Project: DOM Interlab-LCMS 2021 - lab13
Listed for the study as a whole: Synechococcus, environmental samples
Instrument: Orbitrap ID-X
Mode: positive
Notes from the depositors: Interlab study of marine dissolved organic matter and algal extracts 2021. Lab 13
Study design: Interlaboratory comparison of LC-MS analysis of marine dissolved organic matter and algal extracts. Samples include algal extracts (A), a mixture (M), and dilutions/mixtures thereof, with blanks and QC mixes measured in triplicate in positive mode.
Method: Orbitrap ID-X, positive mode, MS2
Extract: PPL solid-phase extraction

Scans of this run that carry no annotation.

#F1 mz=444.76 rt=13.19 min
81.15 = 22
95.18 = 20
109.21 = 19
127.24 = 28
134.20 = 61
135.25 = 19
279.51 = 19
384.67 = 32
395.67 = 19
444.78 = 100

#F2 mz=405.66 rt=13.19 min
69.14 = 17
71.16 = 15
109.21 = 58
113.21 = 11
127.24 = 100
149.17 = 59
201.31 = 53
231.35 = 15
405.66 = 97
405.70 = 20

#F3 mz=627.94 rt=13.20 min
89.15 = 14
133.22 = 13
177.29 = 6
415.66 = 16
423.64 = 6
451.66 = 5
466.70 = 6
524.80 = 4
552.82 = 10
627.94 = 100

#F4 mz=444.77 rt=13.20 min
81.15 = 16
95.18 = 12
109.21 = 12
134.20 = 33
159.22 = 12
173.55 = 13
377.64 = 16
384.67 = 14
395.67 = 13
444.78 = 100

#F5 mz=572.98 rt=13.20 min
89.15 = 100
90.15 = 21
133.22 = 71
134.22 = 26
177.29 = 20
371.60 = 23
372.60 = 52
373.60 = 66
572.93 = 13
573.03 = 34

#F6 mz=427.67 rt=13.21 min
81.15 = 8
109.21 = 8
138.23 = 17
167.27 = 8
173.54 = 13
315.43 = 8
379.66 = 6
427.41 = 26
427.67 = 100
427.73 = 6

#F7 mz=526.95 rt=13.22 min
89.15 = 58
130.22 = 6
133.22 = 61
134.22 = 4
177.29 = 16
239.39 = 4
283.46 = 4
327.53 = 100
328.53 = 18
526.95 = 15

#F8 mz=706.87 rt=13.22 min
91.15 = 64
173.54 = 81
173.55 = 97
223.29 = 63
285.29 = 95
359.39 = 100
360.39 = 71
415.45 = 73
416.45 = 99
417.45 = 99

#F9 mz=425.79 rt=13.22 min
89.15 = 99
90.15 = 18
101.16 = 23
133.22 = 74
134.22 = 21
239.39 = 100
240.39 = 83
408.75 = 23
425.42 = 18
425.71 = 17

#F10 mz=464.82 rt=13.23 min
89.15 = 20
133.22 = 13
173.54 = 6
215.34 = 6
229.37 = 100
230.38 = 9
257.43 = 11
283.46 = 13
303.48 = 20
464.77 = 11

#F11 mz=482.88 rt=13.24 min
89.15 = 67
130.22 = 8
133.22 = 53
177.29 = 16
195.32 = 5
239.39 = 4
283.46 = 100
284.46 = 14
465.84 = 4
482.88 = 5

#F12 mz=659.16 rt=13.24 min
87.13 = 7
89.15 = 100
133.22 = 93
134.22 = 5
177.29 = 32
221.36 = 6
415.67 = 4
459.74 = 96
460.74 = 21
659.16 = 56

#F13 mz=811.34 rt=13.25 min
173.54 = 12
311.57 = 70
312.57 = 19
313.58 = 100
314.59 = 28
465.71 = 8
537.81 = 11
539.82 = 15
550.03 = 64
551.04 = 41

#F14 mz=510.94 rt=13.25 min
89.15 = 29
95.18 = 16
107.19 = 10
133.22 = 26
173.54 = 10
283.46 = 61
284.46 = 11
307.53 = 10
510.85 = 100
510.94 = 37

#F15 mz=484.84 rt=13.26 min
89.15 = 100
90.15 = 27
133.22 = 65
134.22 = 27
177.29 = 19
178.29 = 13
283.46 = 60
284.46 = 98
285.46 = 98
484.89 = 12

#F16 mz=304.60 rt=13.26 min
58.12 = 11
91.14 = 38
113.17 = 6
182.30 = 5
212.45 = 21
244.45 = 13
304.46 = 7
304.49 = 7
304.53 = 23
304.60 = 100

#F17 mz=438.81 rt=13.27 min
89.15 = 62
90.15 = 15
130.22 = 8
133.22 = 50
134.22 = 17
151.25 = 5
177.29 = 8
239.39 = 100
240.39 = 80
241.39 = 9

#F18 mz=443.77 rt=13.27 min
81.15 = 22
134.20 = 64
159.22 = 34
287.49 = 75
297.48 = 31
315.51 = 43
371.63 = 36
384.67 = 25
426.76 = 33
427.74 = 100

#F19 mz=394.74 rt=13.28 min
89.15 = 45
107.18 = 4
130.22 = 6
133.22 = 28
151.25 = 5
177.29 = 6
195.32 = 100
196.32 = 8

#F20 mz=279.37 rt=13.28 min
81.15 = 2
95.18 = 2
173.54 = 1
173.54 = 5
201.25 = 11
219.27 = 40
219.41 = 2
279.37 = 100
279.49 = 4
279.51 = 2

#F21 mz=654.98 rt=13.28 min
146.84 = 8
173.54 = 12
337.36 = 14
393.48 = 9
525.70 = 26
581.82 = 87
582.82 = 32
637.94 = 100
638.94 = 47
655.06 = 8

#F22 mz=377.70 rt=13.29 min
71.16 = 4
89.15 = 98
107.18 = 7
130.22 = 5
133.22 = 53
151.25 = 12
177.29 = 9
195.32 = 100
196.32 = 8
377.64 = 6

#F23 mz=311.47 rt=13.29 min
81.15 = 7
95.18 = 7
109.21 = 5
135.18 = 52
161.26 = 100
162.26 = 7
177.23 = 10
255.35 = 4
279.51 = 10
311.47 = 75

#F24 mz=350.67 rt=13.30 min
89.15 = 68
90.15 = 20
117.17 = 10
133.22 = 11
151.25 = 100
152.25 = 39
173.54 = 13
292.55 = 11
319.54 = 9
319.58 = 15

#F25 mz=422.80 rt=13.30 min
89.15 = 67
133.22 = 55
173.55 = 15
195.32 = 100
230.38 = 16
231.38 = 14
239.39 = 26
240.39 = 19
422.71 = 82
422.80 = 18

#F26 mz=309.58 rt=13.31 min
69.14 = 9
81.15 = 12
83.17 = 9
95.18 = 13
109.21 = 11
135.18 = 54
161.26 = 100
177.23 = 12
278.49 = 10
279.51 = 10

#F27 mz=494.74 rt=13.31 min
89.15 = 7
121.22 = 6
173.54 = 14
251.30 = 6
283.46 = 11
378.57 = 11
494.74 = 100
494.81 = 32
494.84 = 20
495.06 = 28

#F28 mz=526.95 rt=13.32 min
89.15 = 82
130.22 = 9
133.22 = 78
177.29 = 19
239.39 = 5
327.53 = 100
328.53 = 19
509.91 = 6
526.84 = 5
526.95 = 19

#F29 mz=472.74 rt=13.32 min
135.15 = 19
136.18 = 12
144.21 = 85
176.21 = 100
178.23 = 15
222.26 = 9
236.29 = 31
380.60 = 8
440.68 = 87
441.68 = 30

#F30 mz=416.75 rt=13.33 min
81.15 = 20
95.18 = 25
109.21 = 26
289.54 = 19
307.57 = 35
317.56 = 48
321.60 = 47
335.59 = 100
339.63 = 20
367.65 = 85

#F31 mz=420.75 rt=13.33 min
89.15 = 14
125.22 = 7
133.22 = 11
203.33 = 6
215.34 = 5
229.37 = 100
230.37 = 10
239.39 = 14
259.41 = 32
291.47 = 6

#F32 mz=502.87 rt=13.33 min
95.18 = 16
113.21 = 17
125.22 = 12
155.26 = 28
173.54 = 12
251.45 = 83
252.45 = 18
283.51 = 100
284.51 = 24
308.60 = 18

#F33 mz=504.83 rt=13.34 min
95.18 = 16
136.18 = 14
144.21 = 90
173.54 = 28
176.21 = 100
178.23 = 27
205.33 = 31
251.45 = 19
283.51 = 28
504.84 = 43

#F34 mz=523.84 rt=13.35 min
109.21 = 12
173.54 = 25
384.61 = 9
428.71 = 15
438.71 = 32
439.71 = 9
456.74 = 100
457.74 = 36
474.76 = 41
475.77 = 17

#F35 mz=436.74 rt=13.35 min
95.18 = 21
159.22 = 22
198.34 = 45
277.53 = 72
316.58 = 36
376.66 = 33
408.72 = 27
418.71 = 29
436.74 = 100
436.77 = 52

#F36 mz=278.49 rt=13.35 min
81.15 = 7
95.18 = 8
151.21 = 25
152.22 = 21
166.25 = 45
167.26 = 59
173.54 = 13
173.55 = 16
219.27 = 100
220.28 = 15

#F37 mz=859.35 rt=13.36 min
121.09 = 7
173.54 = 100
201.76 = 8
231.82 = 8
241.59 = 11
278.52 = 8
282.70 = 9
440.18 = 10
531.29 = 10
825.28 = 14

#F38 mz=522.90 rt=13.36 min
299.50 = 7
365.57 = 6
383.60 = 11
401.63 = 9
427.71 = 14
437.70 = 35
455.73 = 100
473.76 = 44
522.87 = 8
523.12 = 7

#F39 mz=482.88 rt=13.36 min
89.15 = 54
130.22 = 7
133.22 = 48
177.29 = 15
195.32 = 4
239.39 = 4
283.46 = 100
284.46 = 14
465.84 = 6
482.88 = 7

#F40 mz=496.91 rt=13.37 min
89.15 = 69
133.22 = 54
177.29 = 18
283.46 = 100
284.46 = 18
401.67 = 9
405.70 = 5
433.72 = 23
465.78 = 44
496.91 = 11

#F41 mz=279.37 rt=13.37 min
95.18 = 3
151.21 = 7
152.22 = 8
166.25 = 14
167.26 = 12
173.54 = 5
201.25 = 2
219.27 = 41
279.37 = 100
279.49 = 32

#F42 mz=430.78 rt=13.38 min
95.18 = 52
109.21 = 72
123.24 = 38
321.60 = 60
331.59 = 53
335.63 = 72
349.62 = 61
363.65 = 50
381.68 = 100
430.75 = 91

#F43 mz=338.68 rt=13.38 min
69.14 = 8
81.15 = 8
83.17 = 8
95.18 = 14
97.20 = 10
101.16 = 8
173.54 = 8
299.36 = 8
338.57 = 7
338.68 = 100

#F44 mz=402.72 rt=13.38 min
95.18 = 19
99.14 = 15
173.54 = 37
293.54 = 43
303.53 = 31
321.56 = 75
322.57 = 20
339.59 = 100
340.59 = 19
353.62 = 46

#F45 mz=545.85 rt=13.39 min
95.18 = 14
109.21 = 17
151.26 = 16
173.53 = 12
173.55 = 28
307.53 = 14
309.55 = 11
545.85 = 100
545.89 = 90
545.94 = 86

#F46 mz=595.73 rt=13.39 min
173.55 = 13
223.28 = 24
225.27 = 22
297.38 = 21
299.36 = 100
300.36 = 27
355.42 = 50
356.42 = 16
595.92 = 19
595.96 = 27

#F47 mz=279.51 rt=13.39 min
151.21 = 3
152.22 = 3
166.25 = 8
167.26 = 7
173.54 = 5
201.25 = 12
219.27 = 42
220.28 = 7
279.37 = 100
279.49 = 17

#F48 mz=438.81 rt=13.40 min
89.15 = 72
90.15 = 15
130.22 = 8
133.22 = 58
134.22 = 20
177.29 = 9
239.39 = 100
240.39 = 79
241.39 = 8
422.78 = 9

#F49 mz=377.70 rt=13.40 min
71.16 = 6
89.15 = 100
107.18 = 7
130.22 = 5
133.22 = 48
151.25 = 14
177.29 = 9
195.32 = 95
196.32 = 7
377.64 = 7

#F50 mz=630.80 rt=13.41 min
114.19 = 14
173.54 = 15
223.28 = 22
285.29 = 17
299.36 = 30
355.42 = 100
356.42 = 26
359.38 = 14
371.47 = 18
429.51 = 19

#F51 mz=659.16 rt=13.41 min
89.15 = 100
90.15 = 14
133.22 = 100
134.22 = 27
173.54 = 52
177.29 = 26
459.74 = 27
460.74 = 70
461.74 = 13
643.12 = 13

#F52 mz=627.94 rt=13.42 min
89.15 = 30
133.22 = 27
173.54 = 9
177.29 = 9
415.66 = 37
438.67 = 4
466.70 = 6
552.82 = 8
627.94 = 100
628.01 = 9

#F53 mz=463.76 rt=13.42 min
81.15 = 5
95.18 = 5
171.31 = 30
173.54 = 16
173.55 = 4
195.26 = 13
201.31 = 20
315.54 = 5
463.76 = 100
463.80 = 59

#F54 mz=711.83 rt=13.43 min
97.20 = 6
109.21 = 6
123.20 = 5
146.85 = 7
173.54 = 10
311.57 = 6
384.18 = 5
584.94 = 6
711.84 = 100
712.12 = 47

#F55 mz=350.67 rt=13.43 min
71.16 = 7
85.19 = 6
89.15 = 67
90.15 = 2
107.18 = 3
130.22 = 9
133.22 = 10
151.25 = 100
152.25 = 6
333.63 = 3

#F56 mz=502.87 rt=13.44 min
81.15 = 49
95.18 = 54
109.21 = 43
267.46 = 45
277.49 = 82
279.51 = 100
309.55 = 86
311.57 = 98
502.82 = 45
502.88 = 74

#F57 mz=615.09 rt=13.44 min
87.13 = 7
89.15 = 100
130.21 = 11
133.22 = 94
177.29 = 34
415.67 = 84
416.67 = 19
598.05 = 11
599.06 = 8
615.09 = 48

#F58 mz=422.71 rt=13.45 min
81.15 = 17
95.18 = 19
109.21 = 21
195.32 = 27
217.41 = 62
235.44 = 100
255.48 = 41
267.50 = 57
373.61 = 41
422.71 = 45

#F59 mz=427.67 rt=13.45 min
69.14 = 3
81.15 = 5
109.21 = 5
121.22 = 3
133.22 = 4
149.28 = 3
173.54 = 14
379.66 = 3
427.67 = 100
427.73 = 25

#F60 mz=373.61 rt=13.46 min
69.14 = 9
81.15 = 14
95.18 = 14
109.21 = 10
119.20 = 7
133.23 = 7
217.41 = 22
235.44 = 15
333.57 = 100
373.74 = 15
